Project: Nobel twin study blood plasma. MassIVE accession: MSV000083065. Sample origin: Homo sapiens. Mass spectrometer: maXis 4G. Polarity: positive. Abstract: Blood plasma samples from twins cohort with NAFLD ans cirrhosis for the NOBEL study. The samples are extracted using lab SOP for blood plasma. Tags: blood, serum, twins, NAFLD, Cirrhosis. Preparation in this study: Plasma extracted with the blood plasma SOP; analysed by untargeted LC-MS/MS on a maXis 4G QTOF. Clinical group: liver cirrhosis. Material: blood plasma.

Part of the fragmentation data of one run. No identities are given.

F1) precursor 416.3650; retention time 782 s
strong (>30%): 416.366 151.074
medium (5-30%): 150.067 152.079 191.108 122.074
weak (<5%): 177.090 185.009 219.143 192.107 375.257 153.075 149.093 338.342 320.999 164.086 373.319 173.091

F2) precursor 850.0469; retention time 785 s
strong (>30%): 808.000 184.073
medium (5-30%): 809.006 850.059 227.925 675.984 246.917 185.077 299.926 228.912 810.014
weak (<5%): 248.914 305.980 431.944 245.938 584.003 243.942 359.951

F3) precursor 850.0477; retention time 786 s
strong (>30%): 808.003 184.073
medium (5-30%): 809.004 850.046 675.981 227.925 246.919 245.935
weak (<5%): 319.934 391.938 431.938 846.631 810.016 299.927 655.976 847.659 125.000 185.075

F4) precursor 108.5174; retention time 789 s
strong (>30%): 108.516 99.510 97.010 90.507

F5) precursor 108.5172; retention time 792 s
strong (>30%): 88.004 100.513 83.060 95.361

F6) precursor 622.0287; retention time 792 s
strong (>30%): 622.029
medium (5-30%): 393.972 329.967 339.247 290.932 349.969 540.007 477.985 164.960 457.989 331.951 233.187 620.430 186.959 309.952 247.925 227.927 434.004

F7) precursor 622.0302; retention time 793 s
strong (>30%): 622.026
medium (5-30%): 540.013 89.059 477.986 393.963 455.989 289.945 204.974 274.936 312.946
weak (<5%): 195.066 95.082 211.968 252.930 283.908 478.972 219.181 335.022

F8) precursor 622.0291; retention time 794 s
strong (>30%): 622.030
medium (5-30%): 227.926 215.088 558.023 309.955 264.271 373.967 619.543 331.963
weak (<5%): 228.914 620.406 226.977 618.587 269.938 289.949 393.969 190.109 607.462

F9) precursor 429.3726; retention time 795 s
strong (>30%): 429.375 165.092
medium (5-30%): 109.101 191.106 205.125 177.089 163.110 189.088 303.226 139.005
weak (<5%): 122.069 137.095 296.202 222.022 289.216 375.167 184.993 207.120

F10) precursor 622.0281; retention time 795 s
strong (>30%): 622.029
medium (5-30%): 540.007 620.406 558.011 620.499 457.989 290.927 413.980
weak (<5%): 395.271 492.424 539.292 619.430 264.268 291.913 89.061 233.187 252.275 329.959

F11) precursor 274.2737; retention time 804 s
strong (>30%): 274.275
medium (5-30%): 256.269 88.075 85.067
weak (<5%): 216.096 150.058 256.214 127.855 162.065 249.978 106.082 174.101 216.149 229.100 133.928 265.172 231.143 230.878

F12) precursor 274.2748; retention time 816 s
strong (>30%): 274.275
medium (5-30%): 143.974 255.259 239.153
weak (<5%): 194.068 256.267 88.074 237.114 157.084 109.064 189.982 193.137 232.120 168.974

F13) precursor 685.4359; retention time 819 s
strong (>30%): 685.436
medium (5-30%): 184.075
weak (<5%): 173.136 273.257 148.004 161.132 130.999 666.439 683.664 330.842 488.152 681.720 318.998 682.495 186.132 419.225 617.562 179.139

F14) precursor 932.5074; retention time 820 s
strong (>30%): 184.074 305.982 932.503
medium (5-30%): 760.580 104.107 306.979 761.591 146.986 782.581 745.476 783.558 882.457 124.999 647.494 86.093 629.555 167.072 274.278

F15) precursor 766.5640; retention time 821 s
strong (>30%): 184.073
medium (5-30%): 185.077 762.595 763.599 124.999 186.078
weak (<5%): 766.559 101.071 764.593 764.527 625.516

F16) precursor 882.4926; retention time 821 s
strong (>30%): 305.981 184.074 882.494
medium (5-30%): 283.018 878.469 306.984 125.000 795.538 163.021 303.984 146.874 568.519 293.987 878.706 104.105 311.143 879.199 247.243

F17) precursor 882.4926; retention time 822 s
strong (>30%): 305.983 184.073 882.494
medium (5-30%): 146.982 737.471 504.346 104.106 880.486 794.553 246.908 321.237 289.986 306.958 759.517 879.696 159.015 437.147 756.340

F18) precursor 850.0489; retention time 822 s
strong (>30%): 808.007 184.073
medium (5-30%): 782.569 850.044 846.636 146.981 723.498 783.583 504.356 809.013 359.956 175.990 577.520 361.275 847.490 568.338 320.916 478.334

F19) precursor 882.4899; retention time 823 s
strong (>30%): 882.489 305.981 184.075
medium (5-30%): 306.980 613.480 880.612 880.516 342.201 880.444 384.091 523.337 367.283 782.538 395.021 879.489 529.143 737.422 879.426

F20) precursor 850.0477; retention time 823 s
strong (>30%): 808.003 184.073
medium (5-30%): 146.981 599.498 783.578 305.979 846.711 723.502 782.574 846.627 185.079 269.228 124.935 275.991 809.032 153.003 295.973 86.096

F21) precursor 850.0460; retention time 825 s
strong (>30%): 808.000 184.072 146.980
medium (5-30%): 809.003 782.563 789.485 245.933 162.953 783.571 723.486 236.955 86.095 846.665 795.531 573.413 347.272 181.031 599.514

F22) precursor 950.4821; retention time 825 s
strong (>30%): 782.568 184.072 146.982 783.564 577.515
medium (5-30%): 305.983 599.508 86.095 723.489 784.564 219.170 621.439 350.207 563.223 804.562 467.248 649.544 724.499

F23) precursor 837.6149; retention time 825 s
strong (>30%): 184.073 834.595 833.587 146.981
medium (5-30%): 835.604 650.525 185.075 651.525 125.000 837.610 774.513 86.095
weak (<5%): 599.497 652.557 166.064 629.532 723.488 650.589

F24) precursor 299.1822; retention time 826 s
strong (>30%): 299.185
medium (5-30%): 239.106 139.074 237.964 283.169 215.098 127.056 252.230 282.276 109.084 297.151 256.114 297.233 172.091 195.130 274.974 254.288 261.039

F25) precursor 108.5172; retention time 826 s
strong (>30%): 81.070 98.948 93.046

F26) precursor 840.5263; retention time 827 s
strong (>30%): 184.074
medium (5-30%): 836.615 837.613 838.630 599.497 782.560 577.523
weak (<5%): 783.562 146.984 124.998 185.077 164.996 723.499 147.986 785.580 506.365 838.508 619.305

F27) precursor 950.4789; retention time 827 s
strong (>30%): 782.575 184.073 146.981
medium (5-30%): 783.570 563.230 577.517 163.114 305.977 83.047 778.541 832.584 619.261 729.289 601.511 675.350 149.056 599.495 804.549

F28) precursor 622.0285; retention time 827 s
strong (>30%): 622.028 262.252 602.592
medium (5-30%): 604.596 619.488 605.609 263.256 603.582 584.572 540.007 269.937 603.621 415.974 227.924 620.447 264.262 123.080
weak (<5%): 268.258

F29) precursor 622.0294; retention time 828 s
strong (>30%): 622.031 602.591 262.251
medium (5-30%): 603.589 280.267 264.262 311.943 331.953
weak (<5%): 605.598 105.114 267.940 227.936 283.135 109.100 224.232 287.944 310.321 540.010

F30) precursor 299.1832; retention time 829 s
strong (>30%): 299.184
medium (5-30%): 133.101 248.987 297.205 260.106 153.054 213.901 83.086 236.993
weak (<5%): 153.117 252.126 117.959 230.899 199.098 241.102 162.097 140.924 220.866

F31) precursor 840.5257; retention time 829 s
strong (>30%): 184.073
medium (5-30%): 836.616 146.981 125.000 837.624 838.625 782.576 840.533 599.502 577.509
weak (<5%): 185.077 723.495 838.549 783.578 186.082 837.057 149.133 86.096

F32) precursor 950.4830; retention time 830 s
strong (>30%): 782.569 184.072 146.983
medium (5-30%): 599.495 577.519 783.580 784.583 504.339 723.503 832.606 124.996 283.998 779.527 833.595 595.459 600.514 649.515 947.430

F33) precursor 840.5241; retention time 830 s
strong (>30%): 184.073
medium (5-30%): 836.619 185.078 838.634 837.613 146.980 723.490 783.580 782.566 125.002 599.505
weak (<5%): 600.507 526.356 601.527 837.680 524.377 168.065 725.563

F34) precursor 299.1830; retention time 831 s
strong (>30%): 299.184
medium (5-30%): 241.225 232.085 263.198 156.988 170.029 241.135 136.051 257.154 253.175 108.853 212.103 258.889
weak (<5%): 279.169 109.105

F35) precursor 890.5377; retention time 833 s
strong (>30%): 146.983 649.518 184.072 832.581 887.522 646.491 645.484 650.521 828.548 773.505 833.589 886.454 886.500 527.331 124.999 888.500 231.141 760.590

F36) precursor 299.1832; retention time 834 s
strong (>30%): 299.187
medium (5-30%): 123.082 96.056 297.237 216.096 168.069 192.084 90.976 297.130 101.072 283.172 123.950 218.093 253.150

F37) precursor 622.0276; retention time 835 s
strong (>30%): 622.032
medium (5-30%): 95.083 263.256 620.442 232.918 350.949 100.049 540.000 603.578 261.210 229.921 264.189 339.286 561.472 602.589 120.993 265.271 599.993

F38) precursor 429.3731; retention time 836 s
strong (>30%): 429.375 165.091
medium (5-30%): 177.094 427.310 152.985 217.015 163.110 134.875 225.045 317.251 358.207 101.054 174.998 215.144 139.114 419.267 187.095 179.101

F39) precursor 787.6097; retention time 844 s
strong (>30%): 184.073
medium (5-30%): 783.570 784.577 185.077 146.981 124.999 600.502 86.096
weak (<5%): 785.579 578.521 186.077 785.653 787.602

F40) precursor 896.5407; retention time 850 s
strong (>30%): 828.550 645.483 146.980
medium (5-30%): 829.559 649.513 184.076 830.560 782.558 646.467 125.000 478.332 834.676 773.507 646.514 275.961 86.096 723.493 833.640

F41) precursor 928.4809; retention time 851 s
strong (>30%): 184.074 305.981 928.481
medium (5-30%): 760.585 924.037 924.001 925.011 146.982 356.079 306.982 247.198 185.074 882.489 770.498 246.906 578.529 723.490 109.027

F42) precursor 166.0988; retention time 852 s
strong (>30%): 166.095 124.086
medium (5-30%): 125.081 83.058 84.044 149.043 126.067 150.067 164.031 148.110 155.977 138.076

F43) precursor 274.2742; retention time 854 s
strong (>30%): 274.276
medium (5-30%): 88.074 232.125
weak (<5%): 256.022 256.263 221.114 232.145 267.066 144.061 173.080 265.793 245.103 231.140 205.044 257.770

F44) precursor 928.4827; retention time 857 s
strong (>30%): 184.073 928.474 305.978
medium (5-30%): 760.594 146.982 924.005 306.981 782.569 307.979 303.993 441.233 723.485 478.330 770.478 757.447 761.576 764.520 599.494

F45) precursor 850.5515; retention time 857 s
strong (>30%): 184.073 807.995 782.574 599.499 146.982 783.574 850.553 86.096
medium (5-30%): 577.524 848.571 779.541 236.955 847.535 724.507 847.021 778.536 587.540 245.934

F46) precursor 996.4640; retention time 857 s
strong (>30%): 828.552 146.982 645.486 829.559 832.578 646.485 782.564
medium (5-30%): 86.096 804.547 769.486 830.564 305.978 419.255 624.511 652.548 724.514 783.589 123.079

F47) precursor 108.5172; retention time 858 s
strong (>30%): 100.015 93.044

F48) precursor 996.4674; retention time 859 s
strong (>30%): 828.559 829.559 645.486 146.981
medium (5-30%): 769.488 646.483 623.506 184.072 782.573 783.583 770.489 191.069 766.583 577.354 650.542 818.636 86.096 204.134

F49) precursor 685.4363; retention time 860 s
strong (>30%): 685.440
medium (5-30%): 618.580 184.070 440.204 562.517 259.060 565.400 678.583 257.207 641.556
weak (<5%): 339.180 317.229 447.217 546.948 392.201 425.206 602.466 659.455

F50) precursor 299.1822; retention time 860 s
strong (>30%): 299.183
medium (5-30%): 241.115 238.214 90.976 291.102 297.101 97.064 297.300 171.032 196.070 244.920 204.063
weak (<5%): 172.053 297.181 216.109

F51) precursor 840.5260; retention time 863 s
strong (>30%): 184.073
medium (5-30%): 146.981 838.624 840.533 836.619 599.498 185.076 782.563 837.530 837.617 124.999 176.097
weak (<5%): 836.499 577.525 180.120 723.499 177.114 838.527

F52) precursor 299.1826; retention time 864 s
strong (>30%): 299.182
medium (5-30%): 170.069 111.104 187.031 259.131 253.183 261.067 150.102 115.963 256.960
weak (<5%): 178.982

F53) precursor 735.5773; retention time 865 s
strong (>30%): 184.073
medium (5-30%): 735.577 185.077
weak (<5%): 124.999 732.488 551.323 597.475 383.146 164.008

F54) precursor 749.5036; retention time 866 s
strong (>30%): 184.074 87.055
medium (5-30%): 686.440 390.274 361.273 359.269 746.605 185.071 685.434 87.091 125.001 609.524 387.291 663.461 83.062 747.612 749.511 568.514

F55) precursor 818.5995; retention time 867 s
strong (>30%): 184.074
medium (5-30%): 815.538 814.542 185.077 818.600 124.998 816.586 153.138 815.701 146.977 806.571 652.540 152.084 186.073 674.522
weak (<5%): 164.006 814.614 120.967

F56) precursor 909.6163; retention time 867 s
strong (>30%): 247.169 124.087
medium (5-30%): 184.072 248.167 146.980 685.445 248.140 86.099 249.141 247.130 599.501 686.444 906.493 244.226 623.511 246.240 905.509 778.555

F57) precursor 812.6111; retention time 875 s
strong (>30%): 184.073
medium (5-30%): 810.602 185.077 808.576 124.999
weak (<5%): 146.982 812.607 809.588 86.096 186.079

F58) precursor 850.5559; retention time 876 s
strong (>30%): 782.567 146.981 783.571 599.503 850.558
medium (5-30%): 723.493 577.519 184.073 86.096 600.506 671.499 724.500 578.518 784.577 848.548 808.002 778.543 601.507

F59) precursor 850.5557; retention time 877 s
strong (>30%): 782.567 146.981 599.498 850.551 783.571
medium (5-30%): 723.491 184.072 577.516 86.097 578.520 600.504 784.574 724.497 808.000 778.551 780.554
weak (<5%): 467.251 478.328

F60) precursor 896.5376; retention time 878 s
strong (>30%): 828.548 184.073 829.565 645.494 146.983 769.477
medium (5-30%): 623.501 86.096 896.533 325.005 770.476 830.562 782.571 647.497 624.509 551.336 649.519 807.589

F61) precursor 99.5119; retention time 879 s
strong (>30%): 97.009 88.004 98.006
medium (5-30%): 78.998 83.996
weak (<5%): 89.003 79.993 93.003 76.933

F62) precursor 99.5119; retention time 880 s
strong (>30%): 97.009 88.004
medium (5-30%): 98.007 78.999 89.002 83.996
weak (<5%): 79.996 93.001 84.995

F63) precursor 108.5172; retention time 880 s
strong (>30%): 97.010 88.003 98.014 100.006
medium (5-30%): 78.999 89.087 98.099 95.946

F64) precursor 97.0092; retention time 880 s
strong (>30%): 88.003 97.008
medium (5-30%): 79.001 77.002 79.995 83.996
weak (<5%): 88.061

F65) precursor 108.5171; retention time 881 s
strong (>30%): 98.013 106.013 88.003
medium (5-30%): 97.008 84.995 78.998 96.010 98.049 87.007 99.946 77.933 89.906 101.073

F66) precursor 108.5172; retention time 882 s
strong (>30%): 98.013
medium (5-30%): 97.012 87.004 106.010 96.014 93.958 79.018 96.034 88.023 93.979 85.007 91.008 106.029 100.011 75.944 97.047 79.001
weak (<5%): 106.138

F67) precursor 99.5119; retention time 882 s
strong (>30%): 97.009 88.004 78.998
medium (5-30%): 89.001 98.006 83.996 84.946
weak (<5%): 97.063 87.009 84.993 83.981 89.951 93.004 97.111

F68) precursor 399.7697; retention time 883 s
strong (>30%): 339.222
medium (5-30%): 321.208 357.232 331.218 340.222 399.772 313.208 184.073 335.190 162.943 125.001 380.270 317.173 86.094 264.274 163.013 378.001 371.246

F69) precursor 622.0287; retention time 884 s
strong (>30%): 622.027
medium (5-30%): 540.009 227.928 228.907 186.959 289.939 550.728 393.955
weak (<5%): 413.980 558.013 494.011 212.913 274.931 455.985 475.998 232.919 233.096 461.785

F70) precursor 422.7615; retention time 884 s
strong (>30%): 367.194
medium (5-30%): 368.197 339.220 422.762 343.194 357.228 361.206 340.227 400.273 163.014 321.212 399.771 331.218 313.204 86.097 419.259 385.206 409.283

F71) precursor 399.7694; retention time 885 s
strong (>30%): 339.221 357.234 331.217
medium (5-30%): 340.222 399.772 321.213 184.069 124.997 84.960 163.016 317.174 214.915 371.263 202.104 204.889 313.206 166.060 340.189

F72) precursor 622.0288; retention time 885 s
strong (>30%): 622.032
medium (5-30%): 540.009 558.012 393.967
weak (<5%): 415.979 541.006 413.978 287.945 572.149 309.951 285.954 229.922 552.756 529.732 331.961 368.838 478.970 289.942

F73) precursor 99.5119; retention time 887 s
strong (>30%): 88.003 97.009 96.009 78.999
medium (5-30%): 88.020 98.006 83.993 77.998 87.005 87.027 89.001 94.028 84.944 90.949
weak (<5%): 93.999

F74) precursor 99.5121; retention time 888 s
strong (>30%): 87.003 97.009 88.004 98.006
medium (5-30%): 78.999 89.003 96.033 97.027 97.116 87.025 97.981 94.945
